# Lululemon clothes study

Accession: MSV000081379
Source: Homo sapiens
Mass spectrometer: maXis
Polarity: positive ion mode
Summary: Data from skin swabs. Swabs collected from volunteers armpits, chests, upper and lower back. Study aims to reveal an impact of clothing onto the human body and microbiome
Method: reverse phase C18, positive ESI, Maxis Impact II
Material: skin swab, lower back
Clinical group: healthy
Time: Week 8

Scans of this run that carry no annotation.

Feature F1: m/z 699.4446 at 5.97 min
93.0715 85
110.1058 82
147.1154 116
169.1574 87
184.0756 90
189.1327 100
197.1334 85
205.0801 100
214.0455 95
255.0966 92
267.1568 85
284.1468 90
291.2008 82
399.2590 95
487.1692 87
511.3371 211
540.2968 100
696.3511 136
696.3932 95
697.4070 159
697.4274 105
699.4451 999

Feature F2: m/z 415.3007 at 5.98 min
139.1090 151
143.0800 174
145.0550 139
145.1006 145
175.1118 180
180.1145 180
257.1172 139
261.0599 203
273.1340 151
289.2045 145
291.1933 145
305.6717 168
326.2031 145
341.3006 157
348.6985 226
357.1573 157
386.1867 215
395.2382 145
397.2202 168
399.2391 145
413.2549 157
415.3034 999

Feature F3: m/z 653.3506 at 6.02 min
95.0842 179
117.0881 179
212.1007 220
223.1303 184
225.9961 179
239.1217 256
265.1656 169
281.1502 169
289.1878 184
291.2061 184
297.2317 179
351.2355 179
379.1490 190
437.2192 205
465.2472 184
505.3397 195
547.4304 205
637.3984 236
650.3177 625
651.3151 246
651.3777 261
653.3488 999

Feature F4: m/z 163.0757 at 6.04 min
105.0333 481
163.0752 999

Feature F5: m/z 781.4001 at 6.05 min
143.1329 197
149.1318 250
189.1189 186
343.1607 197
363.2078 175
365.1466 308
393.1541 175
443.2089 244
473.1352 170
481.1785 186
481.3183 191
615.8406 181
661.4479 441
662.4620 197
680.4637 282
681.4642 191
701.5103 260
747.4561 356
777.5278 202
779.4357 218
779.5169 276
781.3959 999

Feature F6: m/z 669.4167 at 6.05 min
111.0312 255
161.1347 344
227.1349 310
233.1742 227
243.1745 227
249.0951 227
255.1522 303
257.1329 262
270.1436 365
315.0419 255
319.2836 413
327.2504 420
328.2598 262
399.1843 379
536.8301 262
557.6064 234
591.4135 269
628.3276 269
666.3458 420
667.3538 358
667.4028 400
669.4156 999

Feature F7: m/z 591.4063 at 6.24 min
107.0886 132
111.0861 152
115.1142 140
123.0804 124
175.1147 124
188.0965 128
227.1330 124
233.1384 128
243.1535 128
251.1682 128
261.1570 124
263.1270 120
496.5998 128
515.3415 128
542.2994 152
562.3347 152
565.8584 144
571.3574 120
589.3025 148
589.3207 168
589.3831 136
591.4061 999

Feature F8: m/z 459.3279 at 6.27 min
93.0677 70
112.0852 62
125.0945 62
127.1296 62
135.0729 62
145.0886 70
171.0926 70
186.1349 70
203.1228 66
227.0602 79
231.0961 72
239.1853 70
289.1775 70
308.1628 72
314.2334 66
363.3132 102
412.3085 64
439.3216 72
440.2979 74
444.2809 68
457.3282 77
459.3299 999

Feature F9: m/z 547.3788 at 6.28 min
147.0816 123
164.0807 211
181.0700 135
193.1304 131
200.1254 127
208.1287 127
227.1202 139
232.1266 127
248.2036 135
249.1476 127
257.1260 119
276.1440 123
291.2130 127
293.1772 127
298.3383 127
339.2362 131
411.1568 139
451.3635 179
468.3871 167
511.3533 127
545.3533 259
547.3803 999

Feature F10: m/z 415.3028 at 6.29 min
85.0266 80
105.0700 51
125.0587 43
147.1152 53
173.0857 57
243.0504 57
282.1426 62
288.2737 57
296.1681 60
301.3174 78
306.1555 47
316.2024 45
329.1805 55
351.2016 49
374.2400 45
379.2573 45
379.6762 53
396.4284 51
397.1127 49
397.1960 49
408.7572 45
415.3000 999

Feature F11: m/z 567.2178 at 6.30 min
117.0707 108
167.0890 102
171.1133 87
179.1109 99
181.0832 96
227.1971 156
249.1894 105
259.2064 90
293.1325 93
293.2177 93
322.1653 96
347.1146 153
349.1780 99
385.1361 96
401.2507 96
419.2640 111
445.1880 102
477.3594 123
511.3379 90
529.3217 96
565.3345 282
567.2203 999

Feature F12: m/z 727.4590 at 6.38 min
141.0940 28
153.0940 23
168.0587 23
221.1370 24
227.1205 23
270.1476 26
287.1472 32
389.2713 26
393.2381 24
441.2225 23
624.3621 23
641.3511 60
642.3551 102
644.4929 25
649.4473 72
650.4570 67
709.4446 24
723.5005 34
724.4789 29
725.4022 25
725.4415 45
727.4608 999
